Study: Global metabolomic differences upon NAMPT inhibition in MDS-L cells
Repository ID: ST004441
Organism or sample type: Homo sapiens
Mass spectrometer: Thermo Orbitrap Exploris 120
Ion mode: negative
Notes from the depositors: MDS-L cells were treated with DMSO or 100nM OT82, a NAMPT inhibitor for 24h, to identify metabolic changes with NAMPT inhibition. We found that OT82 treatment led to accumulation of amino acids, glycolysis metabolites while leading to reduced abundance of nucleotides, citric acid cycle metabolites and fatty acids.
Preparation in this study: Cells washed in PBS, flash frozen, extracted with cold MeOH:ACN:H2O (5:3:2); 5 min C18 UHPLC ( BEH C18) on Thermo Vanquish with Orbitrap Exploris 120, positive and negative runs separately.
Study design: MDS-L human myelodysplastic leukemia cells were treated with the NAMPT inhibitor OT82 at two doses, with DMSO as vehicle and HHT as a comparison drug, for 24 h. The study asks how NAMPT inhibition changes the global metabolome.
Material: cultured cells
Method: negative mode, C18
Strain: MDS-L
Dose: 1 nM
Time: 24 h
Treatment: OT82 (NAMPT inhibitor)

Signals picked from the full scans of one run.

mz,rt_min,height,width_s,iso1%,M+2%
253.145,2.20,7.4e4,2,-,-
859.534,2.20,7.1e4,7,-,-
333.156,2.20,6.5e4,1,-,-
213.077,2.20,6.4e4,4,-,-
641.090,2.20,5.6e4,4,-,-
129.092,2.20,5.3e4,2,-,-
417.268,2.20,2.6e5,14,-,-
509.261,2.20,2.2e5,13,38,-
361.278,2.20,1.5e5,14,-,-
653.359,2.20,1.3e5,2,44,-
241.217,2.20,1.2e5,10,-,-
612.404,2.20,1.0e5,4,-,-
225.796,2.20,8.6e4,7,-,-
551.363,2.20,7.5e4,4,-,-
259.082,2.20,6.4e4,2,-,-
501.111,2.20,5.9e4,6,-,-
165.041,2.20,4.9e4,1,-,-
769.535,2.20,4.2e4,2,-,-
403.325,2.21,2.6e5,11,28,-
408.269,2.21,2.3e5,15,-,-
309.207,2.21,9.6e4,3,-,-
580.339,2.21,5.8e4,3,-,-
473.385,2.21,3.7e5,13,35,-
426.877,2.21,3.4e5,1,-,-
311.223,2.21,2.9e5,5,-,-
318.905,2.21,2.2e5,1,-,-
432.868,2.21,2.2e5,2,-,-
441.263,2.21,2.0e5,28,-,-
378.294,2.21,1.5e5,9,-,-
617.482,2.21,1.5e5,7,-,-
316.908,2.21,1.5e5,1,-,-
476.876,2.21,1.4e5,1,-,-
464.850,2.21,1.4e5,1,-,-
490.892,2.21,1.4e5,1,-,-
363.185,2.21,1.0e5,4,-,-
287.114,2.21,8.3e4,14,-,-
466.310,2.21,7.8e4,13,-,-
219.088,2.21,7.1e4,20,-,-
452.294,2.21,6.7e4,7,-,-
157.872,2.21,6.0e4,3,-,-
269.212,2.22,3.1e5,2,-,-
135.895,2.22,2.9e5,7,-,-
391.289,2.22,2.8e5,9,-,-
488.895,2.22,1.7e5,1,-,-
474.879,2.22,1.7e5,2,-,-
281.249,2.22,1.2e5,4,-,-
466.847,2.22,1.1e5,1,-,-
521.387,2.22,1.1e5,12,-,-
486.898,2.22,9.8e4,2,91,-
687.578,2.22,8.5e4,7,-,-
277.051,2.22,6.6e4,5,-,-
93.021,2.22,1.6e5,2,-,-
421.299,2.22,1.6e5,7,-,-
136.863,2.22,1.5e5,4,-,-
299.223,2.22,1.3e5,2,-,-
146.908,2.22,1.1e5,17,-,-
768.532,2.22,9.3e4,4,-,-
122.024,2.22,6.9e4,9,-,-
174.887,2.22,6.1e4,5,-,-
841.502,2.23,3.0e5,2,27,-
420.153,2.23,2.8e5,14,-,-
342.153,2.23,2.7e5,1,-,-
293.153,2.23,2.5e5,1,-,-
145.051,2.23,2.4e5,2,-,-
419.283,2.23,2.2e5,2,-,-
601.451,2.23,1.7e5,1,-,-
155.874,2.23,1.6e5,5,-,-
295.150,2.23,1.2e5,2,-,-
397.093,2.23,1.1e5,1,-,-
424.274,2.23,1.1e5,4,-,-
367.358,2.23,9.4e4,8,-,-
481.115,2.23,8.6e4,3,-,-
912.568,2.23,7.9e4,5,-,-
481.302,2.23,6.4e4,3,-,-
418.344,2.23,2.3e5,15,-,-
513.435,2.23,1.8e5,2,-,-
146.035,2.23,1.3e5,4,-,-
422.150,2.23,1.3e5,9,-,-
580.360,2.23,7.0e4,8,-,-
311.981,2.23,6.2e4,4,-,-
377.273,2.23,5.8e4,3,-,-
861.550,2.24,1.9e5,5,-,-
447.171,2.24,1.8e5,11,-,-
349.055,2.24,1.5e5,2,-,-
521.219,2.24,9.6e4,10,-,-
909.550,2.24,9.1e4,5,-,-
399.252,2.24,7.3e4,8,-,-
165.041,2.24,6.8e4,3,-,-
663.469,2.24,6.8e4,2,-,-
88.004,2.24,5.1e4,2,-,-
158.871,2.24,1.3e5,2,-,-
194.049,2.24,8.9e4,10,-,-
725.492,2.24,8.7e4,3,-,-
501.111,2.24,6.8e4,2,-,-
611.037,2.24,1.3e5,1,-,-
590.267,2.24,8.0e4,12,-,-
586.992,2.24,6.3e4,1,-,-
427.190,2.24,5.5e4,2,-,-
510.262,2.24,5.2e4,2,-,-
746.513,2.25,1.2e5,17,-,-
